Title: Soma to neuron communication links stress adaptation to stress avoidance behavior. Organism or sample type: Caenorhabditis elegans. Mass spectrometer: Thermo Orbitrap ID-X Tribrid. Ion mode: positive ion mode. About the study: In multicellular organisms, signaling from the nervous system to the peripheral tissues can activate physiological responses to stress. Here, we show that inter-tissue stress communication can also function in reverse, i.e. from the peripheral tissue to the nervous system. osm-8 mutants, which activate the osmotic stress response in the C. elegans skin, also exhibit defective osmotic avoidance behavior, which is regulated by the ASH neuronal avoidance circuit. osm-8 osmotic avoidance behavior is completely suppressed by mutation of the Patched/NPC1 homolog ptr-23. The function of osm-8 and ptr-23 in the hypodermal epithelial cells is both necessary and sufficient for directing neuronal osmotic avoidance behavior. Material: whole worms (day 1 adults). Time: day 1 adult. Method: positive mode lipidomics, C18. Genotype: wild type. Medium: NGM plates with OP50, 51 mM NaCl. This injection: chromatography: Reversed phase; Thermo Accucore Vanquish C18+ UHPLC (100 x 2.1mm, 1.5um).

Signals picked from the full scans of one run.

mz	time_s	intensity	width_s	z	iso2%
834.5981	819	1.6e6	11	1	-
658.5406	819	1.5e6	8	1	11
870.6691	819	1.3e6	11	1	16
821.6033	819	3.1e5	9	-	-
786.5527	819	2.8e5	21	1	-
873.7054	819	2.6e5	12	1	-
808.6206	821	9.2e5	9	1	15
672.5565	821	4.8e5	9	1	-
649.4805	821	4.5e5	8	1	-
778.5957	821	4.3e5	9	1	-
786.5626	821	2.3e5	9	1	-
670.5407	821	2.1e5	12	1	-
812.5769	821	2.0e5	6	-	-
764.5589	822	7.5e5	9	1	14
846.5976	824	2.2e6	11	1	-
550.6285	824	6.4e5	12	1	9
776.5587	824	4.5e5	9	1	-
882.6691	825	2.3e6	11	1	17
728.5589	825	1.3e6	11	1	11
911.7210	825	2.2e5	11	1	-
620.5249	827	3.4e5	9	1	-
702.5430	827	2.8e5	11	-	-
483.4407	827	2.5e5	8	1	-
692.5224	828	6.7e5	9	1	-
772.5252	828	6.6e5	9	1	-
750.4981	828	2.0e5	6	-	-
770.6057	830	1.2e6	11	1	12
845.6565	831	8.3e5	21	-	-
1468.0737	831	7.9e5	8	1	51
786.6483	831	2.3e5	21	-	-
1494.0890	833	4.4e5	8	1	54
1474.0840	833	2.6e5	9	1	50
806.6379	834	4.0e5	9	1	13
1436.0692	836	5.7e5	11	1	44
1462.0846	837	2.0e6	9	1	42
1488.1002	837	1.8e6	8	1	49
1492.1318	837	1.4e6	9	1	40
774.5630	837	2.1e5	12	1	-
832.6538	839	2.5e6	11	1	13
766.5357	839	4.6e5	14	1	-
729.4249	839	3.7e5	11	1	-
836.6167	839	3.1e5	9	1	-
796.5825	840	1.7e6	11	1	-
794.6055	840	8.1e5	9	1	13
740.5202	840	2.6e5	15	1	-
483.4773	842	8.4e5	8	1	-
405.4455	842	2.5e5	8	1	-
873.7059	846	2.4e5	9	1	-
798.0936	846	2.1e5	6	-	-
820.5841	848	2.6e5	9	1	-
778.6512	849	8.1e5	9	1	-
850.6307	849	2.7e5	8	-	-
810.6008	851	1.9e6	6	1	-
706.5362	851	1.3e6	8	1	-
770.6060	851	1.2e6	8	1	-
1437.0461	851	1.2e6	12	1	-
740.5600	851	1.1e6	8	1	-
608.5252	851	6.6e5	6	-	-
1406.9992	851	6.5e5	8	1	-
1475.0626	851	5.3e5	9	1	-
1388.9884	851	5.1e5	6	-	-
714.5435	851	4.0e5	8	-	-
1356.9426	851	2.7e5	8	-	-
1487.0610	851	2.2e5	11	1	-
1380.9856	851	2.0e5	9	1	-
784.6217	851	1.9e5	6	-	-
1398.9898	852	2.2e6	8	1	62
1368.9419	852	1.9e6	8	1	-
734.5270	852	1.8e6	9	1	-
1347.8820	852	1.6e6	8	1	51
758.6052	852	1.5e6	9	1	-
720.5115	852	1.2e6	8	-	-
722.5274	852	1.2e6	9	1	-
1430.9958	852	1.2e6	6	1	55
1325.8997	852	1.2e6	6	-	-
772.5848	852	9.1e5	18	1	-
607.3906	852	9.0e5	8	-	-
806.6061	852	7.2e5	8	1	-
681.4442	852	6.6e5	8	-	-
758.5696	852	6.1e5	6	-	-
778.5905	852	4.6e5	8	1	-
679.5978	852	3.1e5	6	-	-
730.5381	852	2.9e5	9	1	-
1071.7614	852	2.9e5	9	-	-
1070.7575	852	2.6e5	11	-	-
1320.9875	852	2.5e5	8	-	-
1364.8607	852	2.2e5	9	-	-
1456.0105	852	2.1e5	8	-	-
582.5087	852	1.9e5	11	-	-
1326.9031	854	1.9e6	6	1	-
794.5864	854	1.8e6	11	1	-
684.5563	854	1.7e6	8	1	-
1439.0858	854	1.7e6	6	1	-
1463.0621	854	1.6e6	9	1	41
862.6319	854	8.3e5	8	1	-
607.3771	854	6.0e5	9	-	-
793.5643	854	5.6e5	9	1	-
774.5408	854	3.6e5	11	-	-
786.5360	854	2.7e5	15	-	-
694.4949	854	2.5e5	9	-	-
806.5690	854	2.3e5	15	-	-
808.6215	856	6.9e5	8	1	-
1477.0692	856	3.2e5	8	-	-
1470.0914	856	2.6e5	12	-	-
729.5616	856	2.2e5	12	-	-
748.5849	857	1.7e6	11	1	17
797.6141	857	8.7e5	8	1	-
656.5824	857	5.5e5	8	1	-
1321.0447	859	1.4e6	8	1	51
497.5293	859	1.0e6	8	1	-
1304.0185	859	7.3e5	8	1	38
1325.9997	859	5.9e5	5	1	-
644.6189	859	5.9e5	8	1	-
461.5082	859	5.5e5	8	1	-
1349.0756	859	5.2e5	5	1	39
1493.1628	859	3.2e5	6	1	-
627.5925	860	4.8e5	8	1	-
797.5877	860	2.6e5	17	-	-
1492.1321	860	2.1e5	8	-	-
721.5478	860	1.9e5	6	-	-
1282.1360	862	2.3e6	6	1	36
433.4768	862	2.1e6	8	1	-
1441.1809	862	2.1e6	8	1	54
1415.1650	862	1.9e6	8	1	37
632.5252	862	1.7e6	8	1	10
1304.1176	862	1.5e6	8	1	40
760.5852	862	1.3e6	11	1	-
1359.1026	862	5.9e5	6	1	-
1477.1801	862	4.9e5	8	1	77
451.4874	862	4.1e5	8	1	-
1437.1451	862	4.1e5	9	1	-
771.6366	862	4.0e5	11	1	-
1463.1619	862	3.9e5	9	1	64
1385.1172	862	3.1e5	6	-	-
698.6295	862	2.8e5	6	-	-
1411.1311	862	2.0e5	6	1	-
742.6921	863	1.3e6	8	1	17
714.6607	863	6.6e5	8	1	-
700.6453	863	6.2e5	8	1	-
620.5249	863	5.6e5	17	1	-
1327.1936	863	5.5e5	8	1	-
1299.1063	863	5.1e5	9	1	-
679.5274	863	3.1e5	8	-	-
672.6140	863	2.8e5	6	-	-
684.5561	865	6.2e5	8	1	-
1453.1807	865	3.4e5	9	1	65
1304.0616	865	3.2e5	6	1	-
745.6219	865	2.9e5	9	1	-
796.6214	866	2.2e6	9	1	-
686.5722	866	1.8e6	9	1	11
663.4961	866	1.6e6	8	1	10
376.2331	866	3.5e5	24	1	-
346.2225	866	3.3e5	26	1	-
1073.3090	866	3.3e5	6	1	-
641.5148	866	2.9e5	11	1	-
1072.3082	866	2.5e5	6	-	-
679.4696	866	1.9e5	8	-	-
688.5280	868	2.9e5	8	-	-
464.2855	868	2.0e5	24	-	-
772.5858	869	1.4e6	9	1	-
740.5591	869	6.0e5	12	1	-
870.6695	869	5.6e5	8	1	-
834.5983	869	5.3e5	8	1	-
832.6539	869	4.8e5	17	1	-
699.5679	869	2.3e5	8	1	-
850.6319	871	1.4e6	9	1	17
756.5541	871	4.7e5	9	1	-
1458.0908	871	3.0e5	8	1	61
1470.0897	871	2.1e5	6	1	-
306.1912	871	2.0e5	24	-	-
1488.1004	872	1.4e6	6	1	46
728.5598	872	1.2e6	8	1	12
794.6060	872	8.7e5	8	1	-
766.5362	872	6.9e5	9	1	-
1450.0853	872	5.2e5	8	1	48
404.2644	872	2.8e5	20	-	-
437.3457	872	2.5e5	17	-	-
350.2174	872	2.4e5	24	-	-
418.2437	872	2.3e5	24	-	-
334.2225	872	2.2e5	20	-	-
764.5574	874	4.1e5	9	1	-
406.2437	874	3.6e5	24	1	-
288.2534	874	3.2e5	20	-	-
608.5251	874	2.9e5	9	1	-
408.2593	874	2.2e5	20	-	-
849.6018	874	2.1e5	8	1	-
255.1592	874	1.9e5	29	-	-
1476.1004	875	1.2e6	9	1	56
334.1861	875	4.9e5	29	-	-
1438.0857	875	4.4e5	6	1	38
676.5280	875	3.8e5	8	1	-
392.2281	875	3.2e5	30	-	-
290.1599	875	3.1e5	29	-	-
790.6396	875	3.0e5	8	1	-
380.2280	875	2.8e5	26	-	-
436.2542	875	2.8e5	20	-	-
666.6399	875	2.1e5	8	1	-
348.2018	875	2.1e5	21	-	-
1464.1011	877	1.8e6	8	1	49
634.5408	877	1.4e6	8	1	12
436.3423	877	8.7e5	18	-	-
788.5807	877	8.1e5	8	1	12
805.6066	877	8.0e5	8	1	17
378.2123	877	7.2e5	367	1	-
754.5356	877	6.7e5	8	1	-
413.2663	877	5.0e5	14	1	-
339.2894	877	4.5e5	9	1	-
833.6367	877	3.9e5	6	1	-
538.3136	877	3.3e5	8	-	-
420.2594	877	3.0e5	26	-	-
829.6400	877	2.2e5	9	-	-
810.5621	877	1.9e5	6	-	-
772.6215	878	2.4e6	8	1	-
808.6233	878	6.6e5	8	1	-
746.6059	878	6.2e5	8	1	-
784.5842	878	4.0e5	8	-	-
820.6540	878	3.5e5	8	1	-
778.6151	878	2.3e5	11	-	-
646.5406	880	1.4e6	6	1	12
824.6169	880	8.3e5	6	1	-
530.4780	881	1.4e6	8	1	-
1484.1060	881	3.7e5	6	1	45
696.6496	881	2.3e5	8	1	-
800.5524	883	4.4e5	12	1	-
901.7354	883	3.2e5	14	1	-
1496.1050	883	2.9e5	6	1	-
801.5704	884	7.3e5	11	-	-
596.5250	884	5.6e5	9	1	-
801.6587	884	5.4e5	9	-	-
811.6063	884	5.4e5	12	2	-
733.5850	884	2.3e5	8	1	-
782.5698	886	8.0e5	9	1	-
917.7317	886	3.1e5	14	1	-
1211.4107	886	2.9e5	8	2	-
684.5563	888	6.4e5	14	1	16
797.5875	888	3.0e5	8	-	-
552.5351	888	2.8e5	8	1	-
798.6014	888	2.6e5	11	1	-
838.5720	888	2.0e5	12	1	-
887.7217	889	4.8e5	14	1	-
832.6544	889	4.6e5	15	-	-
497.4565	891	1.9e6	6	1	-
511.5086	891	1.4e6	8	1	-
686.6294	891	1.1e6	8	1	13
514.4831	891	9.4e5	6	-	-
742.5748	891	8.2e5	8	1	-
542.5145	891	7.7e5	6	1	-
838.6312	891	6.6e5	9	1	17
690.5431	891	6.4e5	8	1	-
663.5536	891	5.8e5	8	-	-
519.4384	891	3.4e5	6	-	-
699.6249	891	3.3e5	6	-	-
584.5613	891	2.0e5	6	-	-
770.6055	892	1.4e6	9	1	-
641.5719	892	2.6e5	9	1	-
684.6134	892	2.1e5	6	-	-
738.5411	892	2.0e5	8	1	-
1455.1601	894	2.2e6	8	1	53
706.5382	894	7.3e5	8	1	-
1477.1418	894	7.1e5	6	1	42
747.6374	894	3.9e5	11	1	-
1332.0763	895	1.8e6	8	1	43
728.6400	895	1.1e6	8	1	-
405.4455	895	6.6e5	8	-	-
714.6247	895	6.5e5	8	1	27
693.5068	895	5.4e5	8	1	-
686.5926	895	2.7e5	8	-	-
772.6654	895	2.3e5	8	-	-
796.6213	897	1.0e6	9	1	26
760.5762	897	7.4e5	9	-	-
1387.0975	897	7.3e5	6	1	40
1464.1004	897	5.5e5	6	1	36
465.4666	897	5.2e5	8	-	-
813.6197	897	4.9e5	14	-	-
676.5276	897	4.0e5	8	-	-
1490.1131	897	3.8e5	5	1	35
657.6029	897	3.7e5	8	-	-
712.6083	897	3.4e5	6	-	-
1449.1106	897	2.8e5	6	-	-
672.5282	897	2.8e5	8	-	-
1413.1128	897	2.4e5	6	-	-
789.6477	898	1.5e6	9	1	-
787.6657	898	1.3e6	8	1	15
790.5964	898	9.7e5	11	1	17
525.5607	898	8.0e5	8	1	-
778.5957	898	6.4e5	8	1	-
804.6923	898	5.3e5	8	1	-
537.5354	898	5.1e5	9	1	-
754.5362	898	4.8e5	9	1	-
489.5395	898	4.4e5	8	1	-
807.6223	898	4.4e5	9	1	-
422.3994	898	4.4e5	6	1	-
835.6537	898	2.9e5	8	1	-
832.7238	898	2.9e5	8	1	-
1443.1599	898	2.8e5	9	1	51
809.6480	898	2.5e5	8	-	-
582.5937	898	2.4e5	11	-	-
634.5407	900	1.5e6	8	1	13
1460.1060	900	2.9e5	8	1	-
784.5829	900	1.9e5	11	1	-
740.5591	901	1.2e6	20	1	-
850.6322	901	7.7e5	8	1	16
446.2749	901	2.0e5	27	-	-
662.5723	901	1.9e5	8	-	-
651.4958	903	3.0e5	11	1	-
614.5720	903	1.9e5	9	-	-
844.6535	904	8.4e5	8	1	-
781.6192	904	8.3e5	11	1	12
808.5831	904	5.6e5	8	1	-
674.5712	904	4.0e5	8	1	-
777.6476	904	3.0e5	11	1	-
390.2487	904	2.8e5	29	-	-
1491.1851	904	2.4e5	8	1	55
817.6916	904	2.4e5	9	1	-
792.5514	904	2.0e5	8	1	-
831.6573	904	2.0e5	8	1	-
884.6851	906	9.2e5	9	1	-
848.6137	906	6.9e5	9	1	-
810.6368	906	6.8e5	9	1	-
872.6841	906	6.5e5	8	-	-
672.6139	906	5.5e5	6	-	-
596.5251	906	4.4e5	9	1	-
708.5118	906	4.2e5	24	1	-
721.5073	906	3.2e5	17	1	-
367.3360	907	4.4e5	9	1	-
813.6408	909	2.6e5	18	-	-
478.3891	909	2.5e5	27	1	-
838.6320	910	1.6e6	8	1	14
436.3422	910	8.9e5	27	1	-
774.5407	910	4.0e5	8	1	-
406.2436	910	3.8e5	27	-	-
420.2593	910	3.5e5	29	1	-
346.2225	910	3.2e5	30	1	-
413.2663	910	3.2e5	27	1	-
364.2331	910	3.1e5	29	-	-
350.2174	910	2.9e5	27	-	-
408.2592	910	2.6e5	27	-	-
750.5589	910	2.4e5	26	1	-
334.2225	910	2.2e5	27	-	-
388.2695	910	2.1e5	20	-	-
392.2645	910	1.9e5	26	-	-
306.1911	910	1.9e5	29	-	-
674.6293	912	2.5e6	8	1	9
525.5606	912	1.7e6	8	1	8
657.6031	912	8.8e5	8	1	-
622.5406	912	7.1e5	9	1	-
489.5395	912	6.7e5	8	1	-
679.5849	912	6.6e5	6	1	-
702.6608	912	6.5e5	6	-	-
830.6726	912	4.7e5	11	1	13
464.2854	912	2.3e5	24	-	-
1472.1049	912	2.2e5	6	1	56
815.6621	912	2.1e5	9	1	-
360.2382	912	1.9e5	29	-	-
782.5700	913	4.4e5	6	1	-
794.6030	913	3.2e5	8	1	-
688.5871	913	2.5e5	12	1	-
821.6751	913	2.5e5	8	-	-
700.6450	913	2.2e5	9	1	-
872.6843	915	9.4e5	11	1	17
712.2345	915	3.2e5	6	-	-
678.5438	915	2.5e5	8	1	-
811.6295	916	1.7e6	14	1	-
766.5746	916	9.2e5	9	1	-
789.6857	916	7.5e5	11	1	-
744.5540	916	6.3e5	8	1	-
847.7002	916	5.9e5	11	1	-
758.6053	916	4.7e5	11	1	-
789.7090	916	4.3e5	9	1	-
773.5886	916	2.2e5	12	-	-
1488.1359	918	3.3e5	9	1	-
1462.1187	918	1.8e5	18	1	-
1490.1126	919	8.2e5	6	1	42
754.6187	919	4.0e5	9	1	-
788.5681	919	3.8e5	11	1	-
1464.0970	919	3.2e5	6	1	-
788.5777	919	2.5e5	11	-	-
780.5510	919	2.4e5	15	1	-
905.7313	919	2.1e5	9	-	-
702.5436	921	8.8e5	8	1	-
796.6209	921	7.9e5	9	1	-
754.5360	921	2.2e5	9	1	-
908.6841	921	2.0e5	8	-	-
810.5979	922	1.6e6	9	1	12
672.5564	922	9.3e5	11	1	-
759.6371	924	1.8e6	9	-	-
544.4937	924	1.7e6	6	1	-
651.4960	924	3.2e5	5	1	-
674.5734	924	2.4e5	8	-	-
761.6441	924	2.3e5	8	-	-
572.5249	925	4.6e5	6	-	-
717.5907	927	9.6e5	9	1	-
1432.1103	927	3.5e5	6	1	-
738.5667	928	1.5e6	6	1	22
750.5403	928	1.1e6	9	1	-
770.5693	928	8.5e5	8	1	-
1486.1210	928	5.7e5	8	1	-
650.5722	928	5.4e5	8	1	-
766.5980	928	4.6e5	6	1	-
627.4962	928	4.1e5	9	-	-
